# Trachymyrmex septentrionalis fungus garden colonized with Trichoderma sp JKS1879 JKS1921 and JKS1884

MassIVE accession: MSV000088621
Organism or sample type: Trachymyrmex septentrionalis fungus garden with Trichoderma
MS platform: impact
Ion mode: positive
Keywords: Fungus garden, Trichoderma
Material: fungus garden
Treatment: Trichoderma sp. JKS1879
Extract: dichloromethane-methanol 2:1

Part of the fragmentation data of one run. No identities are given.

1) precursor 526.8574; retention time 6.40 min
118.1272, 22.5
129.1056, 9.8
198.1865, 48.5
200.1051, 13.5
212.1655, 31.4
214.1183, 11.2
226.1808, 79.3
227.1851, 11.0
231.2068, 9.7
242.1515, 12.2
257.1237, 15.4
269.1846, 31.5
271.1402, 20.9
271.1772, 16.8
283.2013, 100.0
284.2029, 17.1
299.1702, 36.0
328.1967, 11.7
354.2730, 18.3
356.1915, 34.2
367.2342, 12.8
368.2486, 13.5
370.2073, 12.8
382.2692, 44.4
384.2244, 16.5
441.2816, 17.0
467.3200, 16.5
469.2768, 10.0

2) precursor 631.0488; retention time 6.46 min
128.0743, 7.6
169.1350, 14.6
197.1295, 28.6
199.1090, 70.2
200.1098, 10.7
229.1559, 7.3
242.1501, 17.3
270.1448, 100.0
271.1470, 18.7
282.1808, 70.0
283.1845, 13.2
285.1556, 18.7
299.1702, 15.7
317.2072, 11.9
327.2035, 6.9
355.1971, 75.8
356.1989, 13.8
357.2112, 8.3
367.2668, 6.1
370.2077, 20.0
384.2237, 7.5
395.2634, 17.4
398.2398, 6.4
426.2321, 7.4
440.2506, 15.5
483.2914, 8.8
523.3218, 10.0
552.3113, 7.1

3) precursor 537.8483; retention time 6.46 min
118.1263, 34.3
129.1069, 5.5
157.0975, 5.5
184.1709, 17.2
198.1865, 72.4
199.1890, 13.3
212.1650, 41.5
226.1810, 100.0
227.1848, 15.0
231.2065, 11.5
242.1499, 7.1
269.1867, 35.6
270.2097, 9.0
283.2010, 95.0
284.2058, 18.0
299.1714, 9.4
310.2090, 7.9
340.2572, 11.6
354.2726, 16.6
368.2527, 14.5
369.2556, 5.8
382.2721, 30.2
383.2729, 6.4
384.2180, 5.8
453.3060, 6.5
467.3258, 5.9
528.8450, 6.5

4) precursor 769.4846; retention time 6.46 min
169.1360, 18.1
197.1296, 32.6
226.1803, 9.5
229.1562, 4.9
242.1509, 6.3
257.1234, 5.0
282.1808, 100.0
283.1847, 16.1
297.2169, 25.5
298.2195, 5.6
327.2022, 8.0
339.2022, 6.8
340.1888, 4.3
356.2281, 9.2
357.2149, 10.4
367.2688, 8.2
374.2384, 11.6
393.2126, 6.7
395.2639, 28.9
396.2798, 18.9
481.3374, 11.2
523.3227, 21.5
524.3246, 6.9
538.3597, 6.4
651.3842, 7.8
652.3792, 5.6
751.4745, 5.9
769.4956, 28.9

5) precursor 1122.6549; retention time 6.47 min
270.1454, 14.6
341.1804, 11.6
355.1972, 64.7
356.1996, 13.3
426.2350, 14.0
440.2502, 100.0
441.2524, 24.0
442.2551, 5.7
454.2653, 9.0
568.3077, 15.1
569.3106, 5.1
639.3455, 24.9
640.3469, 8.1
653.3629, 56.5
654.3648, 18.7
667.3794, 10.5
724.4005, 55.1
725.4025, 21.7
726.4058, 6.4
738.4133, 55.0
739.4184, 23.8
752.4273, 10.4
837.4838, 46.0
838.4899, 22.0
924.5187, 8.4
1019.5983, 7.5
1020.5969, 4.9
1122.6567, 13.8

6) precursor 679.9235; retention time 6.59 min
118.1267, 19.4
129.1059, 8.1
184.1707, 9.1
212.1654, 40.2
213.1697, 4.5
231.2059, 9.0
242.1497, 8.0
269.1855, 72.0
270.1886, 13.7
288.2263, 3.8
299.1721, 5.0
340.2583, 36.6
341.2609, 7.2
368.2527, 100.0
369.2557, 24.0
370.2578, 3.7
453.3052, 59.0
454.3097, 16.2
455.3100, 2.5
469.2765, 3.2
510.3287, 4.1
536.3118, 3.0
536.8175, 2.6
567.3474, 4.3
608.3729, 22.2
609.3760, 7.8
666.4166, 4.3
676.3397, 5.9

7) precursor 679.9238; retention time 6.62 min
118.1255, 14.7
119.1292, 4.3
129.1073, 10.0
130.1110, 4.6
184.1737, 8.1
199.1091, 6.0
212.1657, 45.9
213.1696, 3.6
231.2101, 9.5
242.1505, 9.6
269.1863, 100.0
270.1895, 18.5
271.1666, 4.5
297.2182, 4.0
299.1732, 7.5
340.2590, 35.0
341.2627, 7.2
355.1972, 4.7
368.2524, 89.8
369.2580, 15.0
396.2923, 5.2
441.2746, 5.1
453.3055, 47.4
454.3107, 17.3
467.3156, 3.6
469.2755, 5.6
608.3706, 10.9
609.3840, 5.0

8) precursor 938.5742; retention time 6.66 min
270.1453, 4.3
282.1813, 11.1
341.1813, 3.6
355.1958, 12.9
375.2222, 4.5
395.2634, 9.0
426.2326, 4.6
440.2484, 25.3
441.2510, 6.0
523.3223, 8.0
568.3060, 4.2
639.3454, 3.7
652.3641, 5.7
653.3618, 22.8
654.3648, 8.2
724.3989, 8.5
738.4135, 31.6
739.4173, 10.4
755.4673, 9.0
756.4648, 3.9
768.4966, 3.9
769.4810, 100.0
770.4847, 44.9
771.4862, 11.4
837.4847, 4.1
851.5004, 10.5
852.5035, 4.3
908.5235, 6.2

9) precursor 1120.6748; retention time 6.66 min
270.1463, 9.8
355.1966, 51.7
356.1985, 10.0
440.2491, 100.0
441.2498, 23.8
568.3071, 13.0
569.3079, 3.1
639.3477, 18.2
640.3477, 4.2
653.3608, 36.0
654.3688, 13.8
724.3987, 35.2
725.4015, 10.8
738.4146, 43.7
739.4139, 17.1
740.4234, 4.9
769.4788, 2.8
837.4796, 12.0
838.4890, 4.3
851.5071, 8.4
906.5118, 2.8
922.5449, 10.9
923.5446, 5.1
924.5239, 4.7
1019.5930, 4.5
1020.5958, 2.7
1035.6182, 3.4
1120.6681, 4.4

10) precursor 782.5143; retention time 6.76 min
132.1412, 4.4
169.1353, 14.4
184.0754, 45.3
197.1309, 36.2
211.1459, 5.8
242.1519, 4.4
243.1704, 6.3
257.1215, 9.7
260.2003, 5.3
282.1802, 100.0
283.1862, 22.1
296.1949, 17.0
297.1985, 4.8
327.2019, 5.4
353.2186, 9.4
357.2095, 4.7
367.2688, 7.3
370.2433, 8.4
371.2262, 11.9
388.2584, 10.2
389.2575, 4.3
395.2638, 25.6
396.2667, 12.5
409.2789, 5.8
523.3195, 12.8
651.3939, 4.6
765.4934, 4.4
782.5169, 31.1

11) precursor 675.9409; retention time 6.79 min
198.1861, 25.0
212.1673, 12.8
226.1800, 57.6
242.1501, 19.1
269.1861, 23.6
270.2177, 10.9
283.2008, 100.0
284.2041, 14.6
299.1710, 42.8
340.2579, 12.3
354.2741, 31.7
356.1940, 16.5
368.2532, 34.3
369.2551, 11.5
382.2693, 93.0
383.2710, 20.9
384.2235, 18.4
413.2156, 11.8
441.2416, 11.0
441.2780, 10.4
453.3089, 19.2
467.3209, 55.2
468.3255, 19.9
469.2743, 15.5
484.2896, 13.4
512.2819, 24.8
586.3922, 12.6
597.3347, 16.0

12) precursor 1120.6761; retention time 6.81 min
270.1458, 8.9
355.1969, 53.3
356.2025, 7.9
357.2068, 2.4
384.2205, 2.0
440.2490, 100.0
441.2531, 23.7
442.2519, 2.9
568.3105, 15.2
569.3077, 5.2
653.3620, 62.2
654.3629, 27.6
655.3680, 4.8
738.4160, 96.9
739.4194, 35.8
740.4227, 7.4
851.5023, 25.6
852.5045, 10.7
853.5023, 2.4
922.5414, 23.4
923.5404, 12.8
924.5449, 3.9
1035.6185, 10.1
1036.6293, 4.6
1120.6787, 14.2

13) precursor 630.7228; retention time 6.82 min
128.0740, 6.7
169.1355, 13.6
197.1297, 27.2
199.1095, 65.3
214.1203, 10.2
229.1556, 8.2
242.1506, 15.5
270.1449, 100.0
271.1472, 17.0
282.1806, 77.2
283.1838, 14.0
299.1712, 28.3
327.2041, 8.0
355.1966, 92.8
356.2005, 17.0
357.2118, 10.7
375.2207, 8.0
384.2233, 19.3
395.2628, 19.9
412.2551, 7.1
440.2494, 33.5
441.2526, 7.7
468.3185, 7.0
483.2915, 11.8
497.3081, 7.7
523.3229, 12.8
568.3445, 10.6
596.3742, 8.9

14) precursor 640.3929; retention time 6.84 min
169.1368, 11.2
197.1299, 30.4
199.1092, 86.0
213.1252, 12.7
214.1225, 17.7
242.1514, 11.4
270.1444, 54.8
271.1477, 12.0
282.1808, 100.0
283.1838, 14.3
284.1601, 70.1
285.1630, 13.7
296.1963, 26.5
299.1714, 40.5
327.2001, 11.7
355.1976, 64.8
356.2027, 13.3
357.2100, 11.7
369.2123, 88.7
370.2151, 16.4
375.2222, 11.9
384.2220, 32.1
395.2662, 24.9
412.2569, 15.4
440.2458, 19.9
454.2619, 32.8
481.2816, 11.0
497.3043, 12.3

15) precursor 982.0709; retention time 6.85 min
355.1985, 5.9
369.2137, 5.7
440.2509, 9.5
441.2511, 3.6
454.2646, 7.2
653.3648, 9.8
667.3755, 6.7
738.4141, 8.6
752.4267, 9.3
753.4358, 3.8
768.5118, 3.1
769.4853, 14.1
770.4840, 8.3
783.5040, 4.3
790.4825, 3.7
791.4632, 33.3
792.4656, 15.3
793.4659, 3.4
805.4835, 9.1
806.4868, 5.5
807.4362, 5.6
851.5000, 3.3
865.5195, 4.0
979.0591, 6.4
979.5674, 5.5
980.0513, 5.1
980.5559, 3.1
982.0711, 100.0

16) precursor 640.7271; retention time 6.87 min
169.1358, 13.3
197.1304, 40.5
199.1089, 57.6
200.1096, 8.5
214.1196, 7.0
229.1549, 9.8
242.1494, 13.7
270.1443, 69.2
271.1485, 11.0
282.1812, 100.0
283.1838, 15.4
284.1599, 21.8
296.1965, 9.6
299.1711, 26.9
327.2039, 8.9
354.2356, 7.3
355.1973, 68.6
356.1984, 13.2
367.2675, 11.2
369.2096, 26.1
384.2221, 14.8
395.2639, 30.2
396.2637, 6.9
440.2482, 26.6
441.2503, 7.2
454.2618, 9.8
523.3235, 8.4
524.3172, 7.5

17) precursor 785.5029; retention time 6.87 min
109.1072, 1.5
169.1343, 2.0
184.0745, 48.9
185.0791, 2.3
185.1212, 1.3
197.1305, 3.4
209.1170, 3.4
227.1245, 5.9
282.1798, 8.3
283.1776, 1.5
295.1545, 1.1
296.1906, 1.8
355.2004, 1.2
395.2403, 27.6
396.2393, 6.7
397.2464, 2.0
413.2506, 23.9
414.2503, 6.4
415.2609, 2.0
519.3662, 1.0
523.3206, 1.3
581.3659, 17.0
582.3644, 5.9
599.3754, 17.4
600.3820, 6.2
601.3881, 1.0
783.4970, 2.9
785.5013, 100.0

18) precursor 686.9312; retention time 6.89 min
118.1266, 7.8
143.1219, 3.6
184.1719, 6.7
212.1650, 49.1
213.1681, 5.0
231.2042, 4.9
256.1660, 4.5
270.2169, 2.3
283.2012, 100.0
284.2051, 16.5
285.2083, 2.4
288.2259, 2.9
354.2733, 15.7
355.2776, 3.0
368.2556, 2.7
382.2688, 85.0
383.2717, 16.7
384.2750, 3.1
467.3214, 43.7
468.3271, 11.7
469.2733, 2.8
469.3267, 2.2
581.3626, 3.5
608.3755, 15.2
609.3810, 4.5
666.4417, 3.4
676.3381, 3.4
680.4388, 3.4

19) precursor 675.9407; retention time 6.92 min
118.1247, 8.4
143.1208, 9.4
212.1651, 49.3
214.1203, 6.9
269.1869, 10.8
271.1776, 7.0
283.2011, 100.0
284.2040, 19.8
299.1698, 29.7
354.2710, 18.4
356.1924, 19.8
368.2517, 16.6
382.2684, 86.3
383.2716, 22.2
384.2214, 15.3
398.2389, 6.9
413.2136, 10.6
427.2289, 7.2
441.2812, 9.8
453.3076, 10.8
467.3195, 43.9
468.3290, 15.3
469.2751, 19.3
470.2734, 7.3
484.2872, 6.9
512.2821, 16.2
597.3317, 12.0
654.3613, 7.0

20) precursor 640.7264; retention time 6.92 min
128.0748, 9.1
169.1361, 11.5
197.1298, 29.8
199.1089, 58.8
200.1129, 7.7
214.1204, 12.3
242.1498, 14.6
270.1447, 96.6
271.1478, 15.1
282.1813, 79.0
283.1839, 11.7
299.1710, 29.3
300.1737, 5.9
313.1845, 10.7
327.2005, 10.8
355.1973, 100.0
356.1995, 20.5
357.2067, 7.6
367.2702, 6.5
371.2245, 7.6
384.2219, 18.4
395.2626, 19.9
398.2354, 5.7
412.2516, 6.1
440.2503, 37.9
441.2506, 11.9
497.3022, 5.7
523.3250, 8.1

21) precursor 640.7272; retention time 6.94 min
128.0745, 12.8
133.0893, 8.9
169.1371, 18.5
197.1294, 36.7
199.1082, 72.2
213.1247, 8.9
214.1208, 13.8
229.1571, 8.9
242.1506, 23.1
270.1449, 100.0
271.1440, 16.6
282.1812, 99.9
283.1832, 15.3
284.3315, 10.7
299.1710, 21.4
313.1857, 15.4
327.2036, 8.7
355.1985, 81.8
356.1996, 21.2
368.2556, 8.4
384.2242, 20.0
395.2649, 22.4
396.2619, 10.0
398.2393, 15.9
412.2567, 12.0
440.2520, 27.8
441.2524, 12.4
523.3263, 9.6

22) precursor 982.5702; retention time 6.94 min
282.1782, 19.2
355.1982, 61.1
356.1979, 26.0
357.2157, 13.7
440.2502, 48.8
453.3099, 15.2
567.3502, 14.5
653.3652, 46.0
654.3589, 18.7
666.4165, 22.4
667.3849, 14.4
738.4181, 30.6
739.4229, 18.6
752.4329, 34.1
768.5040, 21.1
769.4905, 26.2
770.4792, 22.1
783.4885, 30.0
790.4826, 36.1
791.4600, 46.3
792.4784, 28.3
805.4748, 25.5
806.4919, 15.5
818.5137, 14.3
833.4742, 18.5
852.4962, 12.8
979.5764, 15.7
982.5715, 100.0

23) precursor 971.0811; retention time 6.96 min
270.1449, 11.4
282.1822, 11.8
355.1947, 47.4
356.1973, 8.1
369.2142, 9.0
440.2497, 25.4
454.2639, 37.0
468.2768, 10.3
523.3159, 8.2
653.3614, 14.7
667.3762, 27.4
668.3815, 10.7
681.3946, 10.7
738.4104, 20.2
752.4285, 35.6
753.4347, 16.6
766.4435, 17.8
768.4936, 56.3
769.4925, 54.3
770.4950, 22.9
790.4807, 51.9
791.4686, 100.0
792.4673, 40.3
793.4725, 14.9
805.4835, 18.1
806.4821, 11.0
851.4993, 10.5
865.5208, 17.2

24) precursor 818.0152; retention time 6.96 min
184.0759, 16.0
212.1625, 12.0
242.1519, 9.6
269.1857, 36.9
299.1726, 13.2
340.2572, 18.6
356.1904, 15.2
368.2537, 85.7
369.2549, 18.5
384.2260, 12.9
453.3070, 100.0
454.3093, 30.8
469.2762, 27.5
470.2738, 10.2
510.3327, 18.5
512.2802, 19.3
540.3140, 10.1
567.3454, 26.2
586.3898, 19.8
587.3954, 15.4
597.3334, 31.3
654.3564, 10.4
666.4219, 30.8
667.4260, 13.1
751.4693, 38.4
752.4675, 17.7
767.4429, 22.9
768.4417, 9.1

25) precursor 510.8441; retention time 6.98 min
129.1032, 8.7
130.1126, 7.2
133.0883, 15.6
143.0888, 8.5
143.1192, 19.7
184.1695, 48.8
185.1277, 10.3
212.1661, 98.9
213.1700, 16.4
213.1983, 26.0
214.1198, 17.3
214.1963, 7.5
242.1541, 9.5
243.1484, 7.8
269.1865, 100.0
270.2175, 71.7
271.1368, 14.8
271.1719, 30.2
271.2196, 13.0
299.1743, 28.4
327.1989, 11.8
328.1979, 16.9
340.2560, 17.1
355.2725, 24.9
356.1882, 24.2
367.2283, 8.0
368.2535, 27.9
508.5795, 45.4

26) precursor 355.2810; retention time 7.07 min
95.0939, 5.1
100.1208, 3.3
117.0804, 3.7
119.0924, 2.2
296.2817, 3.9
296.3314, 100.0
297.3362, 20.1
338.3775, 91.0
339.3845, 16.2
353.3620, 3.0
355.2820, 90.8

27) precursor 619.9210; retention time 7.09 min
129.1064, 8.0
198.1867, 41.1
213.1981, 8.3
226.1803, 82.9
227.1830, 10.3
242.1508, 10.8
270.2173, 21.9
271.1394, 8.1
283.2013, 100.0
284.2033, 19.3
299.1706, 26.4
354.2740, 30.1
355.2714, 9.5
356.1914, 24.5
382.2700, 69.4
383.2716, 14.2
384.2223, 14.0
441.2451, 8.0
441.2833, 14.3
455.2610, 9.1
467.3221, 32.4
468.3240, 11.0
469.2758, 21.8
477.9908, 11.4
540.0067, 42.4
558.0182, 12.3
568.3820, 39.9
569.3853, 11.3

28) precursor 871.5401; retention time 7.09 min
109.1041, 1.0
127.1137, 2.2
169.1262, 0.8
187.1347, 1.2
209.1163, 3.0
297.1306, 1.0
313.1618, 6.7
314.1649, 1.1
355.1997, 0.8
395.2404, 15.1
396.2429, 4.6
397.2419, 0.9
455.2594, 0.9
483.2675, 1.1
499.2877, 22.7
500.2899, 5.0
501.2840, 0.9
581.3672, 16.4
582.3683, 4.5
583.3739, 1.1
685.4135, 8.4
686.4130, 2.4
687.4247, 1.2
767.4891, 6.6
768.4901, 2.2
769.4917, 0.8
869.5179, 1.5
871.5406, 100.0

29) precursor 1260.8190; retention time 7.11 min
184.0845, 0.5
355.2024, 0.7
440.2510, 1.3
453.3021, 0.7
467.3047, 0.5
565.3306, 0.5
568.3066, 0.5
680.4023, 0.5
738.4100, 1.0
739.4218, 1.0
751.4731, 0.5
768.5092, 1.0
769.5078, 0.7
785.4982, 0.8
786.5273, 0.8
1056.6779, 2.0
1057.6794, 0.6
1258.6459, 0.8
1258.8058, 16.7
1260.8209, 100.0

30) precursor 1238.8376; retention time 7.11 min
226.1804, 7.2
283.2013, 6.4
382.2672, 30.1
383.2692, 10.2
384.2281, 6.3
455.2594, 5.8
467.3201, 90.7
468.3263, 23.5
469.2730, 9.8
469.3243, 8.3
524.3458, 11.4
540.3153, 11.8
581.3644, 40.3
582.3668, 8.1
680.4335, 64.0
681.4408, 21.5
682.4280, 8.0
765.4871, 100.0
766.4923, 39.4
767.4966, 7.1
772.5131, 6.6
822.5108, 44.5
823.5173, 17.1
824.5236, 5.0
935.5967, 47.8
936.6006, 23.0
937.5945, 9.3
1034.6919, 6.4

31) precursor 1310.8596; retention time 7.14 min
299.1691, 4.1
340.2610, 3.3
368.2539, 15.9
369.2551, 3.6
390.2831, 3.4
453.3057, 59.5
454.3098, 13.3
469.2761, 6.0
510.3284, 12.7
540.3156, 6.1
567.3487, 33.0
568.3477, 10.3
645.4473, 5.4
666.4184, 56.4
667.4229, 22.2
668.4240, 4.8
751.4724, 100.0
752.4741, 42.6
753.4790, 12.3
808.4939, 37.1
809.4997, 22.2
810.4982, 3.7
858.5567, 12.0
859.5625, 6.0
921.5807, 61.2
922.5809, 38.2
923.5814, 9.6
1099.7078, 4.6

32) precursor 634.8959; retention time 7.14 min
129.1052, 11.9
184.1706, 18.7
212.1654, 67.7
242.1510, 12.2
269.1859, 100.0
270.1462, 9.1
270.1897, 20.2
270.2154, 9.4
271.1426, 9.4
282.1819, 13.1
299.1726, 21.2
340.2587, 42.4
341.2599, 9.1
346.2575, 16.9
355.1957, 8.6
356.1917, 19.6
367.2341, 9.8
368.2534, 97.9
369.2563, 22.1
384.2249, 14.1
441.2811, 17.8
453.3075, 50.0
454.3090, 10.4
469.2760, 20.0
514.8270, 8.8
568.3821, 18.3
569.3848, 8.1
634.8964, 10.6

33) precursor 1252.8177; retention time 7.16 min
269.1870, 5.4
368.2545, 23.3
369.2590, 4.0
384.2229, 4.2
453.3061, 67.8
454.3103, 17.9
455.2607, 9.1
510.3289, 10.8
511.3330, 4.3
540.3141, 7.5
567.3507, 39.5
568.3516, 13.3
587.4020, 3.5
666.4196, 61.0
667.4229, 22.5
668.4251, 6.2
751.4717, 100.0
752.4757, 45.8
753.4811, 9.7
800.5109, 10.5
801.5183, 5.3
808.4940, 31.2
809.4969, 14.0
810.4984, 3.9
907.5634, 56.6
908.5656, 29.0
909.5693, 8.4
1041.6570, 3.8

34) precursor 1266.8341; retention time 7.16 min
299.1720, 3.2
340.2589, 3.4
368.2537, 24.4
369.2573, 4.0
453.3061, 66.7
454.3080, 18.2
469.2767, 6.1
510.3279, 12.3
540.3146, 7.7
567.3495, 36.4
568.3530, 10.7
601.4223, 3.7
638.4266, 3.4
666.4189, 60.4
667.4236, 20.7
668.4273, 4.7
751.4724, 100.0
752.4758, 41.5
753.4773, 10.7
808.4944, 41.3
809.4973, 18.8
810.5010, 4.7
814.5323, 8.7
815.5332, 3.8
921.5792, 54.2
922.5833, 33.7
923.5853, 8.0
1020.6821, 3.8

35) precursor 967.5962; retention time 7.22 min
270.1447, 5.1
282.1805, 10.3
355.1971, 22.4
356.2003, 3.7
375.2223, 6.3
395.2642, 10.0
399.2600, 2.8
440.2508, 3.2
468.2810, 14.1
469.2849, 2.7
523.3231, 7.0
596.3400, 5.1
652.3673, 5.0
653.3630, 5.0
680.4308, 2.8
681.3930, 18.5
682.3937, 7.2
738.4156, 3.3
766.4460, 35.0
767.4477, 14.2
768.4553, 4.5
769.4813, 100.0
770.4855, 45.0
771.4899, 10.7
791.4672, 11.9
792.4690, 4.7
879.5342, 12.1
880.5369, 6.3

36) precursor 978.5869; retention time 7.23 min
270.1460, 2.8
282.1819, 4.7
355.1977, 19.0
356.1961, 6.1
368.2533, 6.9
375.2224, 4.4
395.2660, 3.1
467.3199, 9.6
468.2831, 8.3
524.3441, 10.6
525.3455, 3.4
596.3406, 4.6
637.4221, 8.9
681.3858, 18.4
682.3948, 6.6
766.4456, 27.4
767.4474, 12.1
768.4523, 3.3
769.4836, 13.9
770.4910, 7.4
790.4698, 4.5
791.4659, 100.0
792.4678, 42.2
793.4707, 12.1
879.5358, 14.0
880.5278, 5.4
975.5626, 3.1
976.6453, 3.9

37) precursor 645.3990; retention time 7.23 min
169.1341, 17.2
197.1307, 24.5
198.1878, 27.8
199.1084, 80.7
212.1625, 12.9
226.1820, 47.0
227.1812, 12.1
242.1491, 29.0
247.1304, 35.1
269.1836, 22.2
270.1446, 100.0
281.1354, 18.8
282.1806, 65.7
283.2015, 77.3
284.2084, 22.6
299.1711, 12.3
327.1982, 24.5
354.2715, 16.4
355.1954, 48.1
356.2134, 18.1
382.2690, 44.6
395.2641, 27.2
412.2553, 20.5
467.3253, 25.4
641.9018, 37.0
642.4045, 60.4
642.8999, 35.4
643.4057, 23.1

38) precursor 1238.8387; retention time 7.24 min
283.2012, 8.9
354.2762, 3.5
382.2694, 30.3
383.2728, 6.9
384.2220, 3.8
467.3218, 86.2
468.3256, 25.3
469.2762, 7.6
524.3445, 13.8
525.3434, 3.8
581.3663, 39.3
582.3694, 15.2
680.4340, 59.0
681.4369, 25.9
682.4399, 5.3
765.4881, 100.0
766.4908, 41.4
767.4930, 8.6
772.5187, 6.5
773.5201, 3.8
822.5086, 36.9
823.5143, 18.6
824.5139, 4.4
935.5939, 49.8
936.5984, 28.9
937.5993, 6.8
1034.7043, 5.9
1035.7018, 4.3

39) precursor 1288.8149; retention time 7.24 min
283.1943, 0.5
284.2005, 0.5
368.2446, 0.5
467.3197, 1.4
469.3109, 0.6
650.4451, 0.8
680.4285, 0.8
681.4316, 1.0
682.4344, 0.5
738.4188, 0.8
765.4860, 1.1
766.4812, 1.6
767.5106, 0.6
768.5057, 1.2
769.4747, 0.9
817.5399, 0.6
827.5317, 0.9
830.5253, 2.0
849.4929, 1.4
850.5001, 0.7
922.5754, 0.5
923.5610, 0.7
938.5952, 0.7
944.6012, 0.6
945.6091, 0.9
1042.6794, 1.1
1286.7899, 0.8
1288.8191, 100.0

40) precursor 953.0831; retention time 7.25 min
270.1470, 8.7
282.1829, 15.6
355.1981, 36.8
356.1994, 8.8
375.2237, 6.6
395.2607, 12.0
399.2536, 4.2
440.2483, 50.7
441.2552, 12.5
484.3122, 4.1
523.3216, 11.3
568.3063, 7.1
652.3708, 9.1
653.3627, 35.5
654.3640, 17.3
738.4159, 40.5
739.4171, 23.1
740.4266, 4.2
766.4870, 4.8
768.5008, 31.3
769.4850, 100.0
770.4886, 37.8
771.4832, 10.0
783.4963, 13.9
784.4995, 5.3
851.5005, 14.4
852.5076, 9.0
938.5385, 4.6

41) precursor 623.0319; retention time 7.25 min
184.1710, 4.6
212.1655, 22.6
283.2013, 21.7
284.2039, 6.0
287.9482, 3.7
289.9420, 4.9
291.9378, 4.9
299.1718, 4.0
331.9527, 10.2
333.9459, 4.0
351.9599, 5.9
353.9544, 5.2
373.9624, 4.0
382.2697, 7.4
393.9697, 19.7
395.9603, 4.3
413.9771, 12.1
415.9715, 13.2
455.9862, 18.8
457.9800, 6.0
475.9937, 19.1
477.9883, 37.3
478.9969, 4.4
540.0058, 88.3
541.0081, 9.0
558.0154, 30.3
568.3809, 4.3
623.0327, 100.0

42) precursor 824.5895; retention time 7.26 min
236.1491, 84.6
237.1515, 9.7
269.1342, 10.1
395.2391, 29.7
412.2692, 9.7
442.2784, 16.4
455.2605, 28.4
478.3527, 9.1
494.3474, 31.7
495.3492, 8.3
496.3625, 48.8
497.3658, 13.2
512.3572, 100.0
513.3622, 28.5
566.3716, 13.2
581.3672, 23.4
641.3859, 17.9
702.4933, 15.1
718.4884, 32.8
719.4956, 14.8
756.5787, 26.1
757.5797, 13.2
772.5739, 64.7
773.5777, 29.0
774.5840, 13.9
788.5683, 26.4
789.5708, 14.3
790.5731, 12.1

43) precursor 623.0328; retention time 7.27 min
245.9377, 3.6
269.9373, 5.4
283.2009, 7.0
287.9478, 3.8
289.9409, 5.6
290.9286, 4.4
329.9593, 4.9
331.9554, 9.5
351.9615, 8.4
353.9562, 4.6
373.9633, 4.7
393.9728, 24.3
395.9680, 3.9
413.9733, 14.8
415.9695, 12.8
455.9878, 17.8
457.9845, 6.8
475.9943, 21.3
477.9875, 38.5
478.9846, 5.1
540.0063, 100.0
541.0070, 10.7
558.0167, 33.8
559.0213, 4.7
623.0331, 97.3

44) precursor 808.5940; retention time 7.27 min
127.1137, 18.1
151.1160, 13.9
162.1166, 10.1
169.1219, 17.2
184.0740, 13.8
187.1346, 11.0
236.1494, 54.7
478.3520, 20.9
481.2921, 52.1
494.3457, 23.2
496.3635, 95.3
497.3654, 29.9
512.3564, 41.6
513.3607, 15.1
550.3802, 12.0
661.4933, 11.8
662.4637, 24.0
663.4744, 11.5
702.4868, 14.3
703.5065, 10.9
754.5558, 14.0
756.5791, 73.6
757.5799, 43.3
758.5878, 15.6
772.5718, 100.0
773.5751, 58.2
774.5880, 14.0
790.5886, 14.9

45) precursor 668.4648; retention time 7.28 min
123.1182, 5.3
125.0057, 5.7
142.0303, 73.7
147.1234, 5.4
184.1721, 6.1
191.1810, 8.9
205.2001, 7.4
212.1645, 31.1
213.1765, 6.8
214.1221, 6.3
219.1731, 6.2
236.1466, 8.5
269.1863, 32.0
340.2616, 5.6
355.2374, 5.6
368.2476, 16.5
402.2487, 6.1
453.3081, 7.9
474.3847, 6.6
481.2956, 5.7
510.4410, 5.4
590.3582, 5.3
622.0429, 10.8
632.4435, 22.2
633.4387, 9.7
650.4528, 100.0
651.4591, 36.6
652.4579, 8.7

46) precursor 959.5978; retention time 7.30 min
270.1471, 6.9
282.1795, 13.2
355.1966, 26.3
356.2004, 5.2
375.2208, 6.8
395.2640, 14.1
440.2494, 10.2
468.2805, 14.5
469.2812, 6.1
481.2921, 7.9
523.3265, 6.0
596.3395, 4.6
652.3707, 5.8
653.3649, 8.6
681.3938, 13.8
682.3984, 5.3
738.4193, 8.8
766.4506, 26.5
767.4557, 8.6
768.4734, 4.6
769.4835, 100.0
770.4846, 41.1
771.4918, 11.3
790.4758, 4.9
791.4681, 12.1
792.4713, 5.9
879.5272, 8.1
950.5667, 8.3

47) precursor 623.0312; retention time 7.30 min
125.9949, 4.7
212.1661, 4.9
247.9324, 3.8
269.1859, 5.1
287.9482, 5.8
289.9437, 6.7
291.9370, 3.9
311.9493, 3.5
329.9582, 5.7
331.9539, 9.1
351.9592, 8.1
393.9679, 18.9
413.9766, 13.0
415.9717, 15.0
455.9883, 20.1
457.9829, 6.6
475.9931, 19.6
477.9901, 38.1
478.9879, 4.3
540.0053, 100.0
541.0067, 8.8
558.0146, 36.0
559.0179, 4.3
623.0317, 95.2

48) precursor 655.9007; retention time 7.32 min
184.1702, 3.3
212.1653, 8.4
269.1378, 11.2
269.1844, 11.0
340.2589, 6.3
341.2578, 2.3
368.2537, 16.2
453.3078, 9.4
454.3102, 2.3
521.3155, 2.3
521.8338, 3.6
529.8182, 22.2
530.3201, 15.7
530.8235, 7.6
532.8255, 18.8
533.3264, 11.7
533.8363, 3.7
567.3502, 2.4
622.8853, 2.5
623.3851, 3.0
623.8887, 2.4
625.8895, 7.2
626.3919, 2.9
626.8961, 2.3
652.8936, 13.5
653.3962, 15.0
653.8964, 6.1
655.9016, 100.0

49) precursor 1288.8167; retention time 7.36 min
453.3072, 0.7
752.4694, 0.7
767.4851, 0.8
808.5038, 0.6
827.5148, 1.5
828.5170, 0.9
849.4877, 0.8
1042.6876, 1.1
1043.6653, 0.6
1286.7983, 0.8
1288.8157, 100.0

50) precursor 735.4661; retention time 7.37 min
184.0740, 15.3
207.1007, 24.0
223.1296, 17.3
263.1257, 36.6
317.2104, 15.3
333.2051, 15.5
335.1476, 33.2
335.2167, 27.7
389.2296, 16.0
391.2462, 15.2
407.2375, 33.9
423.2354, 40.8
435.2337, 30.2
445.2564, 28.6
447.2339, 100.0
448.2357, 14.2
449.2404, 16.8
461.2502, 36.1
463.2678, 16.6
474.3788, 16.8
487.2665, 28.5
557.3426, 25.1
573.3393, 31.7
575.3553, 54.9
576.3545, 16.3
607.3465, 52.2
647.3735, 22.3
735.4670, 18.9

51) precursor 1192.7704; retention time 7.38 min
269.1841, 5.4
368.2532, 23.0
369.2557, 5.2
453.3055, 68.8
454.3084, 18.1
510.3275, 15.6
511.3227, 4.4
512.2834, 11.2
527.3524, 5.1
540.3136, 6.9
567.3488, 28.8
568.3549, 11.2
625.3710, 6.2
666.4186, 48.5
667.4233, 20.9
751.4706, 100.0
752.4749, 43.1
753.4233, 5.7
753.4794, 9.4
808.4926, 12.0
809.4964, 4.2
865.5167, 18.8
866.5227, 9.4
964.5873, 29.6
965.5900, 21.7
966.5898, 5.9
1077.6710, 9.9
1078.6804, 8.2
